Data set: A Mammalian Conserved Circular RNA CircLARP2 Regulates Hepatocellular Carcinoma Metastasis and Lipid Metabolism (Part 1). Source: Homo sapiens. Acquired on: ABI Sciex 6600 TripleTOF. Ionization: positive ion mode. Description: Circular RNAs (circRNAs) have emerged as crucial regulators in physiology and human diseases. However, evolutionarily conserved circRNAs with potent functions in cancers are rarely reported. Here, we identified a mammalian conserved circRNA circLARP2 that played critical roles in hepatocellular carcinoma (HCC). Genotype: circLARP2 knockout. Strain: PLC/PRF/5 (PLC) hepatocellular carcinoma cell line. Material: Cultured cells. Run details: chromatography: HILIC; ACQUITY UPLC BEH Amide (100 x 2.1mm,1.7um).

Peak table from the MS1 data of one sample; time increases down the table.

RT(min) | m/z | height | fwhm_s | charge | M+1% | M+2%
6.41 | 343.159 | 1.7e4 | 4 | 1 | 18 | -
6.41 | 754.164 | 1.2e4 | 5 | 1 | 21 | -
6.41 | 275.998 | 1.0e4 | 6 | - | - | -
6.41 | 446.270 | 7.4e3 | 6 | 1 | 24 | -
6.41 | 991.199 | 6.9e3 | 5 | 1 | 29 | -
6.41 | 770.138 | 3.0e3 | 6 | - | - | -
6.41 | 1150.295 | 2.9e3 | 4 | - | - | -
6.41 | 317.181 | 2.7e3 | 6 | - | - | -
6.41 | 626.080 | 2.6e3 | 7 | - | - | -
6.41 | 495.142 | 2.4e3 | 5 | - | - | -
6.41 | 359.157 | 2.4e3 | 6 | - | - | -
6.41 | 349.144 | 2.4e3 | 5 | - | - | -
6.43 | 475.078 | 1.7e4 | 4 | 1 | 13 | -
6.43 | 513.035 | 1.3e4 | 5 | 1 | 14 | -
6.43 | 453.097 | 1.1e4 | 4 | 1 | 15 | -
6.43 | 965.118 | 9.9e3 | 4 | - | - | -
6.43 | 712.114 | 9.5e3 | 4 | - | - | -
6.43 | 949.143 | 6.4e3 | 4 | 1 | 35 | -
6.43 | 728.086 | 5.3e3 | 4 | - | - | -
6.43 | 1003.083 | 4.6e3 | 5 | 1 | 36 | 25
6.43 | 109.075 | 4.2e3 | 14 | - | - | -
6.43 | 766.047 | 3.8e3 | 5 | - | - | -
6.43 | 315.165 | 3.7e3 | 5 | - | - | -
6.43 | 981.090 | 3.6e3 | 4 | - | - | -
6.43 | 62.060 | 3.1e3 | 4 | - | - | -
6.43 | 371.237 | 2.8e3 | 7 | - | - | -
6.43 | 173.019 | 2.7e3 | 5 | - | - | -
6.43 | 731.094 | 2.5e3 | 3 | - | - | -
6.43 | 449.029 | 2.5e3 | 4 | - | - | -
6.43 | 979.122 | 2.4e3 | 4 | - | - | -
6.43 | 204.122 | 2.4e3 | 38 | - | - | -
6.43 | 723.109 | 2.3e3 | 3 | - | - | -
6.43 | 491.054 | 2.3e3 | 4 | - | - | -
6.43 | 1154.287 | 2.1e3 | 4 | - | - | -
6.44 | 431.116 | 1.5e4 | 4 | 1 | 14 | -
6.44 | 367.063 | 8.4e3 | 14 | 1 | 23 | 48
6.44 | 617.261 | 8.1e3 | 4 | 1 | 32 | -
6.44 | 702.906 | 4.9e3 | 4 | 2 | 88 | -
6.44 | 690.134 | 3.9e3 | 3 | - | - | -
6.44 | 230.113 | 2.5e3 | 5 | - | - | -
